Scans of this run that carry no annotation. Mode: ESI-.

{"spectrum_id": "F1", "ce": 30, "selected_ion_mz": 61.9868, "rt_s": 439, "ions": {"61.9868": 100}}

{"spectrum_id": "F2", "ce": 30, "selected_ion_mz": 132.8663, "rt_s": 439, "ions": {"132.8662": 100,"55.3655": 3,"122.3685": 3,"50.4186": 3,"51.9445": 3,"87.9927": 2,"65.8701": 2}}

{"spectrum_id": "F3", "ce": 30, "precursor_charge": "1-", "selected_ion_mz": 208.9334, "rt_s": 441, "ions": {"201.6386": 100,"112.6164": 81,"172.9565": 81,"69.6235": 69,"72.0459": 66}}

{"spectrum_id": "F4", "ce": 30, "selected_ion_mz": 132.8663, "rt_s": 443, "ions": {"132.8663": 100,"78.0985": 2,"100.2396": 2}}

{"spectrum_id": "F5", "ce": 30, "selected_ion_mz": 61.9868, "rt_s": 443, "ions": {"61.9868": 100}}

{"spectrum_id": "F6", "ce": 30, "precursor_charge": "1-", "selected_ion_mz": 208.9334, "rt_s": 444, "ions": {"67.9716": 100,"107.0565": 99,"171.0906": 95,"54.9053": 91,"89.0082": 82,"109.8839": 82}}

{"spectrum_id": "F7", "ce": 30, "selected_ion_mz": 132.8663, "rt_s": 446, "ions": {"132.8663": 100,"71.3880": 2}}

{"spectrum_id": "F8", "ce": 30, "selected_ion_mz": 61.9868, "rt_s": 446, "ions": {"61.9868": 100}}

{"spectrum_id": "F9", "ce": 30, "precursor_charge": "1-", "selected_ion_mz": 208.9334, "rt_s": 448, "ions": {"201.6248": 100,"181.0493": 83,"154.9462": 77,"85.1341": 51}}

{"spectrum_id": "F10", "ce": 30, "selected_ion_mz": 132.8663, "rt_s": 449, "ions": {"132.8663": 100,"108.5299": 2}}

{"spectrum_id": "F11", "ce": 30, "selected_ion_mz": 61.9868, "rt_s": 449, "ions": {"61.9868": 100}}

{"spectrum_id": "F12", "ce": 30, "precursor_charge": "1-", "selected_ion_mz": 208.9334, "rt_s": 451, "ions": {"201.6280": 100,"189.6072": 72,"117.9387": 58,"71.7171": 57,"71.2748": 54}}

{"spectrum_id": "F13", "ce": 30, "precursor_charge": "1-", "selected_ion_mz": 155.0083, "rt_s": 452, "ions": {"111.0184": 100}}

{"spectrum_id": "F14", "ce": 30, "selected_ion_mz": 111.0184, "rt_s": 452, "ions": {"111.0184": 100,"67.0288": 9,"68.1765": 9,"77.5423": 9,"90.5564": 8,"79.4619": 8}}

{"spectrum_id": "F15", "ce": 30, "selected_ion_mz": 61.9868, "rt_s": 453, "ions": {"61.9868": 100,"57.9033": 1}}

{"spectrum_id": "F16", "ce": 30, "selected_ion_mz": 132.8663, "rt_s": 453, "ions": {"132.8664": 100,"52.3058": 3,"71.0122": 3,"121.3171": 2,"93.6868": 2,"58.3399": 2}}

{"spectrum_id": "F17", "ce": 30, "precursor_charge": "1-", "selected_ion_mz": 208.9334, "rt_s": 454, "ions": {"201.6236": 100,"85.1585": 71,"112.9205": 67,"172.9561": 67,"136.7571": 65,"168.7181": 57,"136.0330": 55}}

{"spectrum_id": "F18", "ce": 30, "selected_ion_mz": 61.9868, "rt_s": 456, "ions": {"61.9868": 100}}

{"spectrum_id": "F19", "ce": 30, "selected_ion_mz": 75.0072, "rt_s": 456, "ions": {"75.0071": 100,"58.5915": 4}}

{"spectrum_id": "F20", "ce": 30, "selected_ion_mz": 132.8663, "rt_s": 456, "ions": {"132.8663": 100,"71.0122": 3,"81.3236": 3,"66.3939": 2,"126.9214": 2,"113.6016": 2,"106.6937": 2,"51.1371": 2,"56.4631": 2}}

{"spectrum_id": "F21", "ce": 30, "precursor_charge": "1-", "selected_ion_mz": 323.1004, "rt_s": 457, "ions": {"182.6799": 100,"269.6642": 99,"88.6611": 99,"79.0289": 96,"78.8292": 92}}

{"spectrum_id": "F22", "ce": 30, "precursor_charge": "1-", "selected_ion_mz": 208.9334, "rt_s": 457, "ions": {"201.6283": 100,"94.5968": 81,"55.9218": 80,"50.0855": 78,"86.2038": 69}}

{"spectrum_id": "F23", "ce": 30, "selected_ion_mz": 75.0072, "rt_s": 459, "ions": {"75.0072": 100,"72.9916": 5}}

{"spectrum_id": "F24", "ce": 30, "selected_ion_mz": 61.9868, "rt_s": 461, "ions": {"61.9868": 100}}

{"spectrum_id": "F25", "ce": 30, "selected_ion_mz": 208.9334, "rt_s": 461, "ions": {"108.0439": 100,"165.0650": 43,"81.4212": 8,"69.8566": 8}}

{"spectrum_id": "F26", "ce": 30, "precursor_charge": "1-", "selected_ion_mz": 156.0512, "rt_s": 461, "ions": {"96.0187": 100,"113.0455": 5,"69.0078": 5,"86.0344": 4}}

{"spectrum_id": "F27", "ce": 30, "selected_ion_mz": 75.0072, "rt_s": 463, "ions": {"75.0072": 100}}

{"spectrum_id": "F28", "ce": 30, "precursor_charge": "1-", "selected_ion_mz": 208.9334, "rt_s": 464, "ions": {"58.4558": 100,"195.4357": 95,"92.4320": 89,"86.1606": 86}}

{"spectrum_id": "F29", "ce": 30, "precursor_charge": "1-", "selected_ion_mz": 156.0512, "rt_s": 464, "ions": {"96.0188": 100,"113.0452": 10,"69.0081": 8,"86.0345": 2}}

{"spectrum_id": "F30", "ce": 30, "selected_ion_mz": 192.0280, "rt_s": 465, "ions": {"96.0188": 100,"156.0512": 70,"192.0290": 28,"69.0384": 14}}

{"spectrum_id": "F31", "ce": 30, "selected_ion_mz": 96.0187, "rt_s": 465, "ions": {"69.0078": 100,"96.0189": 40,"77.5126": 8,"73.7486": 7,"65.7754": 6,"65.6247": 6}}

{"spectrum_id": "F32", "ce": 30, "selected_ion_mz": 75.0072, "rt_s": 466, "ions": {"75.0073": 100,"73.1675": 4,"50.1309": 4}}

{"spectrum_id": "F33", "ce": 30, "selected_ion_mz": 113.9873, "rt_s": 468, "ions": {"50.5744": 100,"50.6185": 84,"52.5637": 78,"110.5724": 71}}

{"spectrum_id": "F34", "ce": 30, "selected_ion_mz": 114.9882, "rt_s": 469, "ions": {"54.7218": 100,"76.7197": 98,"55.0624": 97,"53.4337": 97,"51.9731": 96}}

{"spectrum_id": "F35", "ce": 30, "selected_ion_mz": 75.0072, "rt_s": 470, "ions": {"75.0072": 100,"52.5511": 5,"66.5987": 5}}

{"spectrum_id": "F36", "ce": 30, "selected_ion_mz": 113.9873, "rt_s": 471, "ions": {"90.0696": 100,"52.3664": 83,"73.9471": 81,"110.0786": 80,"61.2420": 79,"86.7770": 74}}

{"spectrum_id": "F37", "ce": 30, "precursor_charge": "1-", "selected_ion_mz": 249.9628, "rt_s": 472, "ions": {"113.9874": 100,"112.9842": 98,"115.9020": 9,"168.0189": 7}}

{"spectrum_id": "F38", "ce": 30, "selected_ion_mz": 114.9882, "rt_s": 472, "ions": {"65.2635": 100,"73.6227": 92,"52.7172": 90,"71.5703": 89,"51.2165": 87}}

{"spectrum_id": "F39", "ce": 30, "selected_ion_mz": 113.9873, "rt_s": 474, "ions": {"79.3434": 100,"85.6358": 96,"64.8586": 89,"98.0236": 86,"90.5233": 85,"66.3719": 84}}

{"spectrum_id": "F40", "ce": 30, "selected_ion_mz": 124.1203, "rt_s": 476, "ions": {"124.1204": 100,"51.6939": 12,"102.2644": 12}}

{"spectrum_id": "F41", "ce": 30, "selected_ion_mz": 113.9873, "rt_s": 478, "ions": {"70.9700": 100,"109.0427": 93,"57.9156": 91,"54.0055": 89,"90.9765": 88,"73.0345": 84,"79.9088": 84,"78.0329": 82,"50.0164": 77,"79.9279": 73,"53.0703": 73}}

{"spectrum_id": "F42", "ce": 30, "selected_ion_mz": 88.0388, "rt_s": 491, "ions": {"88.0389": 100,"67.1615": 7,"73.0298": 7}}

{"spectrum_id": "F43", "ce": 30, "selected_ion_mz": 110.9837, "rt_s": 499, "ions": {"78.9575": 100,"80.1738": 3,"101.3173": 3}}

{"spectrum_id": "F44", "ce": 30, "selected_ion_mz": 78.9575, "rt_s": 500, "ions": {"78.9575": 100}}

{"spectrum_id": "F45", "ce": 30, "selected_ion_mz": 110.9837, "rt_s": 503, "ions": {"78.9575": 100,"110.9838": 3,"52.6044": 3,"64.6465": 3,"89.8831": 3,"56.2428": 3,"52.2376": 2}}

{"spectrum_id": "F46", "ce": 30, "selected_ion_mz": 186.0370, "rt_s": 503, "ions": {"118.0494": 100,"72.0075": 15,"74.0232": 15}}

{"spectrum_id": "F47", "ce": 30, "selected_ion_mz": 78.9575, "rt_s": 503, "ions": {"78.9575": 100,"56.1629": 1,"58.2415": 1}}

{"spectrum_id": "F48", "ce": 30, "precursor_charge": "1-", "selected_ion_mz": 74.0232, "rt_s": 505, "ions": {"74.0231": 100,"70.4064": 8,"56.8386": 7,"63.8047": 7}}

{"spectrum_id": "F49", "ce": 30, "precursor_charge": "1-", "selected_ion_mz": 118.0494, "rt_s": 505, "ions": {"74.0231": 100,"72.0075": 52,"118.0490": 17}}

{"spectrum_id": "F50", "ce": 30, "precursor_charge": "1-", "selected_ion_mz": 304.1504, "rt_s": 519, "ions": {"304.1512": 100,"274.1400": 65,"74.0232": 49,"230.1137": 45,"198.1237": 38,"104.0338": 35,"244.1287": 33,"186.1234": 22,"212.1398": 16,"217.1179": 15,"200.1395": 13,"155.0814": 12,"129.1021": 9,"141.1023": 9,"169.0971": 8,"260.1257": 5,"216.1348": 4,"200.8902": 4,"199.1074": 3,"286.1424": 3,"256.1306": 3,"173.0919": 3,"73.0391": 2,"198.1663": 2,"140.0698": 2,"158.1510": 2}}

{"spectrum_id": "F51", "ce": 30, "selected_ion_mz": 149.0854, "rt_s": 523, "ions": {"130.0690": 100,"59.0124": 97,"131.0748": 92,"99.0130": 71,"149.0853": 69,"131.0340": 65}}

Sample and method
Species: Homo sapiens
Acquired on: Thermo Q Exactive Plus Orbitrap
Study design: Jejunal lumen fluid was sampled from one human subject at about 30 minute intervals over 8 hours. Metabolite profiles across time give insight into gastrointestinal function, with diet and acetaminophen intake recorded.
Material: jejunum lumen supernatant
Method: HILIC, negative mode
Time: time point 16
Sample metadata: factor: Time point 16
Title: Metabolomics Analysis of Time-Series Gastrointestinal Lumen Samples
